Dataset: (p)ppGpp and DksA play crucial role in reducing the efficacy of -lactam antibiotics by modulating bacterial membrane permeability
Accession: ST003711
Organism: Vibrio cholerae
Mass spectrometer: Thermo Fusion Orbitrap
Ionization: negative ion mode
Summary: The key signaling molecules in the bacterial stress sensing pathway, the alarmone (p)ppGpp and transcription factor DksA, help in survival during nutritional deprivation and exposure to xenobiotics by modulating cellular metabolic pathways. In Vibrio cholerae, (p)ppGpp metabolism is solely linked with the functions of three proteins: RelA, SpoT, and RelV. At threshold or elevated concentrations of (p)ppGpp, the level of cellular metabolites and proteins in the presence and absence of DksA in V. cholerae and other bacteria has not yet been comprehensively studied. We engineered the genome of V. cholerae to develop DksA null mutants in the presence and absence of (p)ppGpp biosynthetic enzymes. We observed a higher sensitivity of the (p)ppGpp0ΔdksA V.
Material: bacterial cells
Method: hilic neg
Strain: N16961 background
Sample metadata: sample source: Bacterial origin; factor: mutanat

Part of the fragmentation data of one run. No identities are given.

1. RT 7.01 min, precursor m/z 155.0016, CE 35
m/z 59.0135 (I=999)

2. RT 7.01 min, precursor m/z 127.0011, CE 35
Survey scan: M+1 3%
m/z 59.0135 (I=999)
m/z 60.5272 (I=90)
m/z 63.7411 (I=84)
m/z 73.7774 (I=79)
m/z 94.8570 (I=70)
m/z 97.6341 (I=71)
m/z 100.4139 (I=78)

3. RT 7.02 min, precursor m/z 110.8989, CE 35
m/z 52.1046 (I=792)
m/z 63.6189 (I=785)
m/z 65.5128 (I=862)
m/z 65.7560 (I=795)
m/z 70.4426 (I=884)
m/z 75.4020 (I=916)
m/z 92.6229 (I=843)
m/z 92.7046 (I=999)
m/z 98.7474 (I=834)

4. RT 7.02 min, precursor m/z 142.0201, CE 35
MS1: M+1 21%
m/z 56.4490 (I=37)
m/z 59.0135 (I=999)
m/z 60.0168 (I=196)
m/z 68.8998 (I=30)
m/z 131.4667 (I=33)

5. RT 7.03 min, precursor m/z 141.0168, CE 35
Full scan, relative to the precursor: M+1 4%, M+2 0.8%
m/z 59.0135 (I=999)

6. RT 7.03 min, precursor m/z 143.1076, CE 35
m/z 59.0135 (I=999)
m/z 143.1073 (I=46)

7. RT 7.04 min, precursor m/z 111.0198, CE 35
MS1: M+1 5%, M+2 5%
m/z 64.6666 (I=224)
m/z 70.7306 (I=248)
m/z 79.3607 (I=226)
m/z 111.0193 (I=999)

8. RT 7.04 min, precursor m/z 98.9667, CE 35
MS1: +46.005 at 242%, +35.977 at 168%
m/z 59.0133 (I=788)
m/z 60.9926 (I=999)
m/z 62.9687 (I=641)
m/z 80.9627 (I=591)

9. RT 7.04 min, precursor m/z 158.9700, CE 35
m/z 59.0135 (I=999)
m/z 60.0168 (I=36)
m/z 61.0177 (I=53)

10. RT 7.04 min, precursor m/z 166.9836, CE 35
m/z 64.0516 (I=470)
m/z 64.9863 (I=474)
m/z 65.0336 (I=549)
m/z 68.9190 (I=500)
m/z 111.0909 (I=511)
m/z 136.9771 (I=532)
m/z 148.9727 (I=921)
m/z 166.9833 (I=999)

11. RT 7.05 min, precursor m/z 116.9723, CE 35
m/z 50.1104 (I=183)
m/z 51.3586 (I=214)
m/z 54.9253 (I=254)
m/z 56.3259 (I=194)
m/z 59.0134 (I=365)
m/z 73.0292 (I=999)
m/z 74.2736 (I=200)
m/z 87.7226 (I=228)
m/z 102.4369 (I=195)
m/z 113.6206 (I=193)

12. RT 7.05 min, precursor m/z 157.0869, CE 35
m/z 59.0135 (I=999)

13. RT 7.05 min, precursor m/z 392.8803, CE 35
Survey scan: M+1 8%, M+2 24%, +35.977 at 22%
m/z 59.0135 (I=999)
m/z 96.9693 (I=33)
m/z 141.0159 (I=32)
m/z 149.9810 (I=33)
m/z 150.0073 (I=38)
m/z 156.9903 (I=330)
m/z 294.9018 (I=30)

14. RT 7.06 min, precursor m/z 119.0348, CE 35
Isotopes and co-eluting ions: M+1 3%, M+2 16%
m/z 59.0135 (I=999)

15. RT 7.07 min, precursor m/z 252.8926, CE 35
m/z 59.0135 (I=999)
m/z 65.0454 (I=140)
m/z 113.9049 (I=169)
m/z 247.7818 (I=155)

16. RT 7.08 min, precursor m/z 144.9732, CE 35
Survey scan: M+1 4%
m/z 59.0135 (I=999)
m/z 60.0167 (I=42)
m/z 61.0176 (I=53)

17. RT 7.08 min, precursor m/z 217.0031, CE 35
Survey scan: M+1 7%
m/z 50.0854 (I=159)
m/z 57.1939 (I=123)
m/z 59.0135 (I=999)
m/z 68.3862 (I=122)
m/z 76.3174 (I=147)
m/z 79.6908 (I=125)
m/z 89.3594 (I=110)
m/z 102.5650 (I=123)
m/z 173.5416 (I=327)
m/z 174.9920 (I=299)
m/z 182.2817 (I=139)
m/z 188.8215 (I=149)

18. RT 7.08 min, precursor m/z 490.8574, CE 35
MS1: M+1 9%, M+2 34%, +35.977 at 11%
m/z 59.0135 (I=999)
m/z 156.9904 (I=612)
m/z 294.9025 (I=364)

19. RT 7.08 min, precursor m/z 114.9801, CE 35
m/z 59.0134 (I=999)
m/z 71.0017 (I=662)
m/z 85.1004 (I=696)
m/z 107.0554 (I=630)

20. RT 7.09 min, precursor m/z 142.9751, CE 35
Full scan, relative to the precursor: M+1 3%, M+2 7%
m/z 59.0135 (I=999)

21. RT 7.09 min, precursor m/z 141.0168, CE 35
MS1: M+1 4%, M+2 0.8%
m/z 59.0135 (I=999)

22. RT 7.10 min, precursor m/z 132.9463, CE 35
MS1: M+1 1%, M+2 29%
m/z 59.0135 (I=999)
m/z 71.0133 (I=79)
m/z 88.9556 (I=65)
m/z 94.0849 (I=59)

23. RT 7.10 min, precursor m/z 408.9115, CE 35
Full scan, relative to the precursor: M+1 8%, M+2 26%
m/z 59.0135 (I=999)
m/z 156.9904 (I=721)

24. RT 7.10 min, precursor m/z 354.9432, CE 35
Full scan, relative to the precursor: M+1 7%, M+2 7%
m/z 59.0135 (I=999)
m/z 114.9799 (I=62)
m/z 156.9904 (I=290)
m/z 158.9884 (I=58)

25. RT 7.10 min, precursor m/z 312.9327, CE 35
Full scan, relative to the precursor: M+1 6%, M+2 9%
m/z 59.0135 (I=999)
m/z 156.9902 (I=62)
m/z 158.9884 (I=35)
m/z 253.2171 (I=74)

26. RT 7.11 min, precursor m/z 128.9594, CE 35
m/z 53.2592 (I=939)
m/z 54.5848 (I=849)
m/z 70.3860 (I=816)
m/z 85.0689 (I=890)
m/z 85.3580 (I=976)
m/z 94.8642 (I=958)
m/z 97.5893 (I=849)
m/z 101.9690 (I=889)
m/z 114.3131 (I=999)

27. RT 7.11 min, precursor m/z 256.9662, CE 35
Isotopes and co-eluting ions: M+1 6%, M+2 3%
m/z 59.0135 (I=999)

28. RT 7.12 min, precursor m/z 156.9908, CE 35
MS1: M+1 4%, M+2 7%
m/z 59.0135 (I=999)

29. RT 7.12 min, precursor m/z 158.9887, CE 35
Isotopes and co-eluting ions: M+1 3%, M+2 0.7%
m/z 59.0135 (I=999)
m/z 60.0168 (I=31)
m/z 61.0177 (I=52)

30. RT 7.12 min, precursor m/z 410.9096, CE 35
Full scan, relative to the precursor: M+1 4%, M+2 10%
m/z 59.0135 (I=999)
m/z 156.9904 (I=427)
m/z 158.9887 (I=154)
m/z 227.8681 (I=36)

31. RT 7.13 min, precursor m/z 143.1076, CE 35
m/z 59.0135 (I=999)

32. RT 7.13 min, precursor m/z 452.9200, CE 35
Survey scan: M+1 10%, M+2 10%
m/z 59.0135 (I=917)
m/z 114.9799 (I=42)
m/z 156.9904 (I=999)
m/z 158.9885 (I=85)

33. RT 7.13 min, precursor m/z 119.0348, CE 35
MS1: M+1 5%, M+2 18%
m/z 59.0135 (I=999)

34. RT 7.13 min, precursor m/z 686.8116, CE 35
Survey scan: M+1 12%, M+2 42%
m/z 59.0135 (I=646)
m/z 156.9904 (I=735)
m/z 294.9025 (I=413)
m/z 392.8794 (I=999)
m/z 490.8567 (I=90)

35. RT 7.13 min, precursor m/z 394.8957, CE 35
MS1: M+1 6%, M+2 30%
m/z 59.0135 (I=999)
m/z 142.9749 (I=195)
m/z 156.9905 (I=376)
m/z 158.9884 (I=33)
m/z 294.9035 (I=37)

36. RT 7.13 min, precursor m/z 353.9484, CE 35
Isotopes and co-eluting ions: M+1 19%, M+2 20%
m/z 59.0135 (I=999)
m/z 60.0168 (I=97)
m/z 114.9798 (I=32)
m/z 156.9904 (I=290)
m/z 157.9937 (I=59)
m/z 158.9885 (I=32)

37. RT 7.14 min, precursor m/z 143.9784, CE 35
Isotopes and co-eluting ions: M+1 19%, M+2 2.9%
m/z 59.0135 (I=999)
m/z 60.0169 (I=248)

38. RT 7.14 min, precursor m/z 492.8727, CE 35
m/z 59.0135 (I=999)
m/z 137.1585 (I=34)
m/z 141.0162 (I=40)
m/z 142.9748 (I=230)
m/z 156.9904 (I=812)
m/z 158.9886 (I=63)
m/z 252.8916 (I=82)
m/z 294.9025 (I=164)
m/z 296.9014 (I=134)
m/z 350.8685 (I=93)
m/z 383.8057 (I=30)

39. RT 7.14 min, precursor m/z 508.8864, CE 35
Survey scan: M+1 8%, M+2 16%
m/z 55.9713 (I=69)
m/z 59.0135 (I=810)
m/z 96.8683 (I=57)
m/z 109.1322 (I=61)
m/z 144.1166 (I=57)
m/z 156.9904 (I=999)
m/z 158.9883 (I=163)
m/z 203.1303 (I=57)
m/z 474.8899 (I=73)

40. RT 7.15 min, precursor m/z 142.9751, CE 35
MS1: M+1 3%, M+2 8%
m/z 59.0135 (I=999)

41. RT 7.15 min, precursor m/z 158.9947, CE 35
m/z 59.0135 (I=999)
m/z 61.0177 (I=52)

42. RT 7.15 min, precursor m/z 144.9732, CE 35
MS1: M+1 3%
m/z 59.0135 (I=999)
m/z 60.0167 (I=43)
m/z 61.0176 (I=53)

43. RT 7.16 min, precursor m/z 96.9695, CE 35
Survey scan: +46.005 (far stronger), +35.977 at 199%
m/z 78.9587 (I=999)
m/z 96.9691 (I=55)

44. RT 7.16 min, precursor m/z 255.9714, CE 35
m/z 59.0135 (I=999)
m/z 60.0168 (I=244)
m/z 156.9904 (I=32)

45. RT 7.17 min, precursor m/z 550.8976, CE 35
m/z 59.0135 (I=573)
m/z 156.9904 (I=999)
m/z 254.9676 (I=66)
m/z 310.9350 (I=53)

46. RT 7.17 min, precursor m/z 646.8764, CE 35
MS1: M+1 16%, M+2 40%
m/z 59.0135 (I=655)
m/z 100.9488 (I=152)
m/z 156.9906 (I=999)
m/z 330.2699 (I=156)
m/z 341.8152 (I=131)
m/z 352.8611 (I=336)
m/z 360.6620 (I=158)
m/z 559.0933 (I=166)

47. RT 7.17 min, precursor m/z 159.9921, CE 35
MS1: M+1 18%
m/z 59.0135 (I=999)
m/z 60.0168 (I=335)
m/z 61.0176 (I=68)
m/z 61.9880 (I=88)

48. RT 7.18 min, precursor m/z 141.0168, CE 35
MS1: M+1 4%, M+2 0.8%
m/z 59.0135 (I=999)

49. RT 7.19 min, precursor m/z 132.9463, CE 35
m/z 54.4651 (I=193)
m/z 57.9780 (I=183)
m/z 59.0135 (I=999)
m/z 87.3557 (I=160)
m/z 95.2566 (I=171)
m/z 115.0029 (I=267)
m/z 124.3253 (I=183)

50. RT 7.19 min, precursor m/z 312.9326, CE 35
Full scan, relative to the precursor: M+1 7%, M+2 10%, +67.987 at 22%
m/z 59.0134 (I=757)
m/z 65.8876 (I=293)
m/z 106.8880 (I=286)
m/z 116.9717 (I=999)
m/z 158.9812 (I=221)
m/z 165.9452 (I=213)
m/z 253.2164 (I=676)

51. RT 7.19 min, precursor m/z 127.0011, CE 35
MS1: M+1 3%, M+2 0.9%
m/z 59.0135 (I=999)

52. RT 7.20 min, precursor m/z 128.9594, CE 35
m/z 59.0135 (I=999)
m/z 60.0167 (I=575)
m/z 61.0177 (I=372)
m/z 72.9458 (I=168)
m/z 108.1222 (I=177)
m/z 116.9593 (I=170)
m/z 119.0136 (I=190)

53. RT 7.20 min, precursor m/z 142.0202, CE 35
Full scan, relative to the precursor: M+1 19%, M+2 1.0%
m/z 59.0135 (I=999)
m/z 60.0168 (I=214)

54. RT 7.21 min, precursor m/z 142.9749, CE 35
m/z 59.0135 (I=999)
m/z 60.0169 (I=266)
m/z 61.0178 (I=213)
m/z 99.0059 (I=49)

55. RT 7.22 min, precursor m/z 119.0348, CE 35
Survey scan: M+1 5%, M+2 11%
m/z 59.0135 (I=999)

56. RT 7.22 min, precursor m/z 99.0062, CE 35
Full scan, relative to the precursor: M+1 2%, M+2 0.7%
m/z 59.0135 (I=999)

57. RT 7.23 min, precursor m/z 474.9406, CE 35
m/z 59.0133 (I=999)
m/z 66.0466 (I=258)
m/z 141.0161 (I=711)
m/z 259.0430 (I=245)
m/z 277.3347 (I=228)
m/z 305.7831 (I=258)
m/z 311.1682 (I=254)
m/z 352.6767 (I=284)

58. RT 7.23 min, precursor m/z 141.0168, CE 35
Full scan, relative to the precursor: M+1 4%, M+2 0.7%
m/z 59.0135 (I=999)

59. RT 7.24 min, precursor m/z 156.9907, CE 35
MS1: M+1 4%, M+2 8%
m/z 59.0135 (I=999)

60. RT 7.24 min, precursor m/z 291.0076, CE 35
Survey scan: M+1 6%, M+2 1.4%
m/z 59.0135 (I=999)
m/z 127.0008 (I=757)
m/z 141.0165 (I=366)
